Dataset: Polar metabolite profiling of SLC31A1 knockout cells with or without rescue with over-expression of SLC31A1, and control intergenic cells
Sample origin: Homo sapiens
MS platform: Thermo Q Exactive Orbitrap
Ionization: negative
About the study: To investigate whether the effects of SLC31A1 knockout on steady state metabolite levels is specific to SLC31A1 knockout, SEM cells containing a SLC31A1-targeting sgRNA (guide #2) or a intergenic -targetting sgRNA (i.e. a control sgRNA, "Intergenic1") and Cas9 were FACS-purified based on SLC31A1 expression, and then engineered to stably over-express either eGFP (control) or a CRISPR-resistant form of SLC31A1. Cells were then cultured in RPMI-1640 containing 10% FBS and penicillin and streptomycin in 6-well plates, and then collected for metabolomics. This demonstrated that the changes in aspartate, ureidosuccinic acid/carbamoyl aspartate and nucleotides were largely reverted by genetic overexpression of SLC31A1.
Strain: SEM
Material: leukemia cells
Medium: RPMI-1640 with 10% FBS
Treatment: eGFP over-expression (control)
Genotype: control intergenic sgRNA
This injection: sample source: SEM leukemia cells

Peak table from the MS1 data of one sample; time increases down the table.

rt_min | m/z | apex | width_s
7.94 | 460.901 | 2.2e6 | 60
7.94 | 293.069 | 1.3e6 | 11
7.94 | 292.072 | 4.7e5 | 5
7.94 | 578.931 | 4.0e5 | 16
7.94 | 151.996 | 3.6e5 | 27
7.94 | 299.966 | 3.4e5 | 13
7.97 | 190.036 | 3.7e6 | 32
7.97 | 135.030 | 3.7e6 | 5
7.97 | 627.945 | 6.8e5 | 24
7.97 | 162.041 | 4.4e5 | 50
7.97 | 217.035 | 3.5e5 | 14
7.97 | 341.976 | 3.0e5 | 16
7.97 | 196.029 | 2.9e5 | 19
8.00 | 88.004 | 1.4e6 | 8
8.00 | 246.030 | 3.6e5 | 14
8.02 | 76.970 | 2.9e6 | 10
8.02 | 253.093 | 3.0e5 | 14
8.02 | 359.987 | 2.7e5 | 13
8.02 | 206.031 | 2.6e5 | 19
8.04 | 247.027 | 1.3e6 | 16
8.04 | 348.074 | 2.6e5 | 13
8.05 | 106.996 | 3.4e6 | 16
8.05 | 277.943 | 8.1e5 | 28
8.05 | 460.961 | 6.1e5 | 27
8.05 | 127.004 | 3.3e5 | 19
8.05 | 127.999 | 3.3e5 | 42
8.05 | 125.007 | 2.9e5 | 38
8.07 | 323.079 | 7.3e5 | 10
8.07 | 379.979 | 3.5e5 | 29
8.08 | 128.035 | 3.4e6 | 18
8.08 | 192.051 | 1.5e6 | 24
8.08 | 239.004 | 7.3e5 | 11
8.08 | 100.986 | 7.3e5 | 83
8.08 | 148.994 | 5.2e5 | 5
8.08 | 263.999 | 4.4e5 | 25
8.08 | 185.987 | 4.3e5 | 46
8.08 | 461.904 | 4.0e5 | 61
8.10 | 403.556 | 6.6e5 | 11
8.10 | 194.906 | 2.1e6 | 22
8.10 | 172.958 | 1.4e6 | 75
8.10 | 808.119 | 6.6e5 | 13
8.10 | 111.020 | 6.1e5 | 26
8.10 | 316.981 | 5.3e5 | 14
8.10 | 187.025 | 5.2e5 | 22
8.10 | 195.906 | 4.5e5 | 19
8.10 | 96.985 | 3.5e5 | 56
8.10 | 105.936 | 2.7e5 | 29
8.13 | 229.959 | 3.7e5 | 23
8.13 | 197.977 | 3.0e5 | 14
8.13 | 139.015 | 2.8e5 | 54
8.16 | 314.965 | 4.7e5 | 21
8.16 | 561.987 | 2.9e5 | 14
8.19 | 154.014 | 1.7e6 | 37
8.19 | 288.917 | 1.7e6 | 64
8.19 | 344.976 | 1.0e6 | 13
8.19 | 351.074 | 8.5e5 | 8
8.19 | 272.883 | 8.0e5 | 19
8.19 | 148.994 | 6.3e5 | 13
8.19 | 102.056 | 4.0e5 | 21
8.19 | 336.075 | 3.4e5 | 11
8.19 | 102.020 | 2.9e5 | 32
8.19 | 154.996 | 2.7e5 | 8
8.21 | 494.891 | 1.8e6 | 29
8.21 | 440.964 | 2.8e5 | 10
8.24 | 286.919 | 3.6e6 | 66
8.24 | 236.988 | 1.0e6 | 23
8.24 | 362.054 | 6.1e5 | 10
8.24 | 362.986 | 5.0e5 | 10
8.24 | 198.954 | 3.7e5 | 35
8.24 | 235.992 | 2.8e5 | 24
8.26 | 328.014 | 3.2e5 | 11
8.26 | 496.887 | 2.6e5 | 18
8.27 | 138.020 | 3.1e6 | 11
8.27 | 287.052 | 1.3e6 | 22
8.27 | 349.014 | 1.1e6 | 13
8.27 | 222.062 | 8.9e5 | 13
8.27 | 593.960 | 8.6e5 | 16
8.27 | 201.041 | 7.1e5 | 26
8.27 | 116.929 | 7.0e5 | 38
8.27 | 305.025 | 6.8e5 | 13
8.27 | 394.080 | 4.3e5 | 8
8.27 | 110.025 | 4.0e5 | 35
8.27 | 271.025 | 3.4e5 | 11
8.27 | 245.947 | 3.2e5 | 11
8.28 | 272.022 | 1.1e6 | 16
8.28 | 391.969 | 4.6e5 | 12
8.29 | 88.004 | 2.1e6 | 22
8.29 | 319.028 | 9.2e5 | 16
8.29 | 289.018 | 5.0e5 | 15
8.29 | 164.039 | 4.1e5 | 10
8.29 | 204.051 | 4.1e5 | 27
8.31 | 329.902 | 5.2e5 | 19
8.32 | 304.036 | 3.0e6 | 13
8.32 | 95.980 | 1.8e6 | 26
8.32 | 80.965 | 1.5e6 | 16
8.32 | 333.028 | 6.3e5 | 15
8.32 | 262.950 | 4.8e5 | 15
8.32 | 261.042 | 4.5e5 | 16
8.32 | 343.059 | 4.4e5 | 10
8.32 | 297.912 | 4.1e5 | 24
8.32 | 170.052 | 4.0e5 | 11
8.32 | 170.939 | 3.7e5 | 14
8.32 | 216.992 | 3.2e5 | 54
8.34 | 275.022 | 8.7e5 | 15
8.35 | 372.073 | 1.3e6 | 8
8.35 | 335.073 | 8.0e5 | 8
8.35 | 293.032 | 7.6e5 | 15
8.35 | 135.019 | 5.4e5 | 22
8.35 | 159.010 | 4.0e5 | 21
8.35 | 302.033 | 3.7e5 | 18
8.35 | 353.090 | 3.0e5 | 8
8.35 | 163.032 | 2.7e5 | 8
8.35 | 274.025 | 2.7e5 | 14
8.36 | 232.939 | 7.2e5 | 12
8.37 | 365.084 | 1.6e6 | 10
8.37 | 344.078 | 1.1e6 | 8
8.37 | 157.062 | 6.3e5 | 11
8.37 | 153.031 | 4.2e5 | 29
8.37 | 242.012 | 3.7e5 | 12
8.37 | 297.046 | 3.6e5 | 11
8.37 | 133.019 | 3.5e5 | 13
8.37 | 223.034 | 3.1e5 | 8
8.37 | 168.012 | 2.9e5 | 18
8.37 | 300.977 | 2.8e5 | 6
8.39 | 323.043 | 2.5e6 | 14
8.39 | 332.043 | 2.0e6 | 19
8.39 | 335.022 | 3.1e5 | 16
8.39 | 357.056 | 2.8e5 | 9
8.40 | 375.085 | 1.4e6 | 7
8.40 | 297.883 | 1.4e6 | 13
8.40 | 123.902 | 1.3e6 | 11
8.40 | 167.021 | 1.0e6 | 11
8.40 | 181.072 | 8.4e5 | 11
8.40 | 322.047 | 6.5e5 | 16
8.40 | 109.041 | 5.9e5 | 16
8.40 | 189.021 | 5.5e5 | 18
8.40 | 331.046 | 5.0e5 | 16
8.40 | 363.974 | 4.1e5 | 14
8.40 | 411.097 | 3.8e5 | 6
8.40 | 335.064 | 3.5e5 | 8
8.40 | 266.002 | 3.5e5 | 12
8.40 | 299.880 | 3.2e5 | 15
8.40 | 374.089 | 3.1e5 | 8
8.40 | 133.009 | 3.1e5 | 8
8.40 | 200.950 | 2.9e5 | 14
8.40 | 292.036 | 2.7e5 | 10
8.42 | 295.885 | 1.6e6 | 10
8.42 | 117.019 | 1.1e6 | 11
8.42 | 211.001 | 6.1e5 | 10
8.42 | 367.099 | 3.1e5 | 7
8.42 | 112.004 | 2.9e5 | 37
8.44 | 334.058 | 8.7e5 | 14
8.45 | 304.048 | 3.0e6 | 14
8.45 | 338.078 | 2.4e6 | 8
8.45 | 135.024 | 1.7e6 | 10
8.45 | 303.052 | 9.0e5 | 16
8.45 | 157.012 | 6.9e5 | 10
8.48 | 343.034 | 8.2e5 | 6
8.48 | 291.034 | 5.5e5 | 15
8.48 | 391.001 | 4.9e5 | 5
8.48 | 274.038 | 4.2e5 | 9
8.48 | 357.031 | 4.0e5 | 7
8.48 | 323.008 | 2.6e5 | 8
8.50 | 135.025 | 3.4e6 | 13
8.50 | 197.808 | 3.4e6 | 13
8.50 | 135.035 | 2.8e6 | 16
8.50 | 313.023 | 2.5e6 | 9
8.50 | 195.811 | 2.4e6 | 11
8.50 | 341.018 | 2.1e6 | 12
8.50 | 199.805 | 2.0e6 | 11
8.50 | 135.071 | 9.6e5 | 14
8.50 | 293.049 | 7.8e5 | 8
8.50 | 351.055 | 6.8e5 | 10
8.50 | 222.765 | 6.7e5 | 6
8.50 | 323.059 | 4.6e5 | 8
8.50 | 334.992 | 4.2e5 | 4
8.50 | 371.029 | 4.1e5 | 8
8.52 | 321.046 | 1.3e6 | 30
8.52 | 453.087 | 5.2e5 | 7
8.53 | 117.019 | 2.2e6 | 10
8.53 | 279.068 | 2.1e6 | 11
8.53 | 664.118 | 6.7e5 | 14
8.53 | 148.994 | 6.1e5 | 13
8.53 | 176.817 | 4.2e5 | 6
8.53 | 479.064 | 3.0e5 | 8
8.53 | 353.071 | 3.0e5 | 6
8.53 | 279.105 | 2.8e5 | 6
8.56 | 135.035 | 3.5e6 | 13
8.56 | 244.027 | 2.0e6 | 13
8.56 | 271.067 | 1.9e6 | 5
8.56 | 192.988 | 1.2e6 | 8
8.56 | 299.062 | 9.9e5 | 3
8.56 | 329.073 | 8.3e5 | 13
8.56 | 279.032 | 7.7e5 | 12
8.56 | 278.929 | 6.6e5 | 8
8.56 | 278.072 | 5.6e5 | 6
8.56 | 229.959 | 4.7e5 | 6
8.56 | 279.028 | 4.0e5 | 11
8.56 | 342.021 | 3.6e5 | 3
8.56 | 297.912 | 3.4e5 | 13
